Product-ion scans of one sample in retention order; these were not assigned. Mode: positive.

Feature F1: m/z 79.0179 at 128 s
above 25% of base peak: 56.9651 | 5-25%: 67.5100, 58.5049 | below 5%: 76.5153, 79.0176, 70.0126

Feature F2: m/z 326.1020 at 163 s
above 25% of base peak: 298.0712, 196.0764 | 5-25%: 326.1002, 280.0613, 290.0847, 298.1027 | below 5%: 252.0675, 121.0281, 265.2105, 130.9701, 122.1151, 170.0574

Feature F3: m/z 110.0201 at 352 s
above 25% of base peak: 87.0041, 77.9988 | 5-25%: 72.9372, 96.0094, 110.0200 | below 5%: 90.9478, 99.0137

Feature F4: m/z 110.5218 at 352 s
above 25% of base peak: 87.0041, 88.0043, 77.9989 | 5-25%: 97.0096, 72.9372, 96.0094, 99.0137, 90.9478 | below 5%: 78.9990

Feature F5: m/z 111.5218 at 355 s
above 25% of base peak: 88.0042, 89.0019, 97.0096, 98.0073 | 5-25%: 79.9967, 100.0114, 78.9989 | below 5%: 98.9614

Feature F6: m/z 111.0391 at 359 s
above 25% of base peak: 88.0043, 97.0097 | 5-25%: 78.9990, 87.0041 | below 5%: 99.0133, 98.9615

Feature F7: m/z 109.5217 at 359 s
above 25% of base peak: 87.0041, 77.9989 | 5-25%: 72.9371, 96.0094 | below 5%: 90.9477, 86.0064, 68.9935

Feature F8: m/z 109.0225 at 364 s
above 25% of base peak: 86.0064, 77.0011 | 5-25%: 95.0118, 70.9418, 98.0135 | below 5%: 109.0227, 74.9977, 88.9523, 89.0085, 71.9403

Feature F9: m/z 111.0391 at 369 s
above 25% of base peak: 88.0042, 97.0096 | 5-25%: 87.0041, 78.9987, 99.0137, 77.9988 | below 5%: 98.9616, 94.0287, 72.9373, 57.9350, 68.0495

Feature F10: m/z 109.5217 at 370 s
above 25% of base peak: 87.0042, 77.9989 | 5-25%: 72.9373, 96.0094 | below 5%: 90.9478, 86.0065

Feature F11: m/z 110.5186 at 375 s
above 25% of base peak: 87.0041, 77.9989 | 5-25%: 88.0042, 72.9372, 96.0094, 90.9477, 97.0097 | below 5%: 99.0137, 55.9347

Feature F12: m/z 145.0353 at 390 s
above 25% of base peak: 122.0193, 121.9662 | 5-25%: 62.9293, 103.9557, 99.0442, 104.0087, 97.0077, 145.0354, 78.9971 | below 5%: 60.9867, 71.0491, 99.0634

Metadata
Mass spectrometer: Q Exactive
Method: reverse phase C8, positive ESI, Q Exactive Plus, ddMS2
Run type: blank
Study: Mice GIMap Large-Intestine Positive
